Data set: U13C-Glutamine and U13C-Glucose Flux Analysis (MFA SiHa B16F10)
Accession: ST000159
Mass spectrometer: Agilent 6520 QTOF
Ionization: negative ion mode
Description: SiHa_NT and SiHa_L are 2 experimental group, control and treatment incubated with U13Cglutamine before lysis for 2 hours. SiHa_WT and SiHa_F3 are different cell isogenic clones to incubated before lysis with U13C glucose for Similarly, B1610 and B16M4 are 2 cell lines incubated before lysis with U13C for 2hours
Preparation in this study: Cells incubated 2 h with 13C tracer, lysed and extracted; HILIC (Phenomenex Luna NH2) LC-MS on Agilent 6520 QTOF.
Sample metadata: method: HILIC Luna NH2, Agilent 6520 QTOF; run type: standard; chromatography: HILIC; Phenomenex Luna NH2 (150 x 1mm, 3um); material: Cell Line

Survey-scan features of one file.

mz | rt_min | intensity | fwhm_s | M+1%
598.824 | 24.21 | 9.7e2 | 8 | -
787.761 | 24.21 | 7.6e2 | 35 | -
372.965 | 24.23 | 1.6e3 | 97 | -
997.014 | 24.23 | 1.2e3 | 47 | -
381.905 | 24.23 | 1.2e3 | 61 | -
837.746 | 24.23 | 1.0e3 | 256 | -
1030.015 | 24.23 | 9.2e2 | 59 | -
379.909 | 24.25 | 1.7e3 | 183 | -
726.790 | 24.25 | 1.1e3 | 164 | -
422.867 | 24.25 | 7.9e2 | 24 | -
168.979 | 24.26 | 8.3e2 | 8 | -
319.886 | 24.28 | 1.0e3 | 13 | -
210.917 | 24.28 | 8.4e2 | 13 | -
294.987 | 24.30 | 1.2e3 | 50 | -
332.882 | 24.30 | 1.0e3 | 26 | -
450.943 | 24.30 | 9.0e2 | 75 | -
356.990 | 24.31 | 1.5e3 | 48 | 32
699.798 | 24.31 | 1.4e3 | 21 | -
265.000 | 24.31 | 9.6e2 | 13 | -
659.790 | 24.31 | 9.5e2 | 111 | -
120.037 | 24.31 | 8.6e2 | 46 | -
551.818 | 24.33 | 1.5e3 | 65 | -
192.906 | 24.33 | 9.9e2 | 10 | -
350.108 | 24.33 | 8.4e2 | 8 | -
273.884 | 24.35 | 1.7e3 | 37 | -
312.984 | 24.35 | 1.3e3 | 27 | -
717.762 | 24.35 | 8.8e2 | 15 | -
176.928 | 24.36 | 2.1e3 | 19 | -
422.861 | 24.36 | 1.0e3 | 13 | -
702.798 | 24.36 | 9.7e2 | 69 | -
562.834 | 24.36 | 9.5e2 | 8 | -
286.914 | 24.36 | 9.1e2 | 15 | -
598.823 | 24.36 | 8.8e2 | 7 | -
275.015 | 24.36 | 8.4e2 | 8 | -
698.757 | 24.36 | 8.4e2 | 10 | -
516.797 | 24.38 | 1.5e3 | 8 | -
264.005 | 24.38 | 1.3e3 | 10 | -
276.929 | 24.38 | 1.1e3 | 8 | -
426.019 | 24.38 | 9.1e2 | 23 | -
358.880 | 24.40 | 1.9e3 | 296 | -
